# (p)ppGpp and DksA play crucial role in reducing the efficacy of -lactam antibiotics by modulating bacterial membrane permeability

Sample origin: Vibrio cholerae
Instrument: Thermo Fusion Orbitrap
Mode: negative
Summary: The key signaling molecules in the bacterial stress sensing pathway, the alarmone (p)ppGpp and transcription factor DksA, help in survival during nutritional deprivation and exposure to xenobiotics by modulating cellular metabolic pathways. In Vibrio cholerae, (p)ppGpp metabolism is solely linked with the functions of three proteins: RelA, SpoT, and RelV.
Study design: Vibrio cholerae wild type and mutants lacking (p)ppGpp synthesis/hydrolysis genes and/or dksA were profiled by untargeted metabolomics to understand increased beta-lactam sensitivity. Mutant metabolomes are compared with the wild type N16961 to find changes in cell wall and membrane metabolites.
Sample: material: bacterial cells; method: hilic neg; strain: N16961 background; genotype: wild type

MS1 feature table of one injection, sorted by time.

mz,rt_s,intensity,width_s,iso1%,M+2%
296.882,37,5.9e3,41,-,-
394.860,37,5.8e3,27,-,-
452.729,37,5.5e3,19,-,-
459.043,37,5.3e3,41,-,-
102.064,37,5.0e3,21,-,-
372.690,39,5.2e3,11,-,-
838.247,40,7.1e3,16,-,-
334.784,40,5.2e3,14,-,-
648.525,42,5.6e3,11,-,-
210.963,42,5.5e3,12,-,-
125.035,42,5.3e3,35,-,-
346.721,44,5.2e3,23,-,-
194.906,46,7.0e3,11,-,-
143.915,46,6.1e3,7,-,-
282.070,47,2.3e4,5,-,-
85.029,47,5.0e3,12,-,-
298.101,49,3.9e4,7,-,-
561.233,49,3.5e4,7,-,-
114.934,49,6.1e3,11,-,-
471.388,51,5.2e4,5,-,-
486.192,51,3.9e4,5,-,-
489.278,51,3.1e4,9,-,-
483.292,51,3.0e4,5,-,-
479.356,51,2.5e4,5,-,-
465.305,53,5.8e4,7,-,-
381.247,53,4.7e4,7,-,-
349.242,53,4.4e4,7,-,-
661.440,53,4.1e4,7,-,-
417.073,53,2.2e4,5,-,-
332.174,53,1.4e4,7,-,-
327.164,53,1.3e4,9,-,-
279.164,55,5.8e4,7,-,-
469.284,55,5.5e4,9,-,-
421.227,55,4.7e4,7,31,-
136.892,55,4.0e4,7,-,-
730.503,55,3.9e4,7,-,-
307.195,55,2.9e4,7,-,-
756.519,55,2.7e4,5,-,-
433.215,55,2.0e4,7,-,-
653.302,55,2.0e4,9,-,-
407.187,55,1.9e4,7,-,-
284.174,55,1.7e4,12,-,-
323.169,56,5.8e4,7,18,-
279.127,56,2.7e4,7,-,-
404.219,56,2.3e4,7,-,-
513.310,56,2.1e4,7,-,-
731.487,58,5.5e4,9,-,-
162.982,58,3.1e4,7,-,-
743.488,58,2.9e4,7,54,-
355.285,58,1.9e4,7,-,-
705.472,60,5.5e4,7,-,-
817.464,60,5.1e4,9,43,-
327.254,62,4.6e4,9,-,-
761.498,62,4.1e4,5,-,-
152.996,62,4.0e4,9,-,-
487.065,62,3.9e4,5,-,-
195.139,62,3.4e4,9,-,-
250.145,62,3.0e4,11,-,-
285.243,62,2.6e4,11,-,-
370.296,62,2.0e4,14,-,-
715.455,62,1.9e4,7,-,-
91.022,63,5.7e4,7,-,-
643.434,63,4.9e4,9,-,-
314.078,63,3.9e4,9,-,-
315.254,63,3.8e4,7,-,-
299.026,63,3.6e4,9,-,-
315.075,63,3.3e4,9,-,-
671.466,63,3.2e4,12,-,-
397.332,63,2.4e4,9,-,-
625.505,63,2.3e4,12,-,-
137.892,63,2.3e4,14,-,-
342.265,63,2.2e4,14,-,-
467.244,65,4.7e4,9,-,-
387.275,65,4.1e4,5,-,-
281.213,65,3.3e4,7,-,-
253.181,65,2.9e4,12,-,-
300.263,65,2.4e4,11,-,-
565.221,67,4.7e4,7,-,-
224.028,67,4.1e4,11,-,-
313.239,67,3.8e4,12,-,-
384.313,67,3.5e4,5,-,-
139.004,67,3.2e4,9,-,-
255.196,67,2.9e4,11,-,-
191.108,67,2.4e4,16,-,-
127.003,67,1.4e4,21,-,-
152.035,69,5.9e4,11,-,-
225.150,69,5.2e4,9,-,-
108.902,69,4.9e4,9,-,-
158.061,69,4.7e4,9,-,-
110.899,69,3.1e4,7,-,-
166.040,70,5.7e4,12,-,-
531.260,70,5.3e4,7,35,-
126.017,70,3.3e4,9,-,-
177.092,70,1.8e4,16,-,-
345.192,70,1.3e4,9,-,-
135.895,72,5.8e4,18,-,-
199.805,72,4.6e4,11,-,-
155.071,72,4.1e4,12,-,-
122.033,72,3.9e4,12,-,-
136.040,72,2.3e4,9,-,-
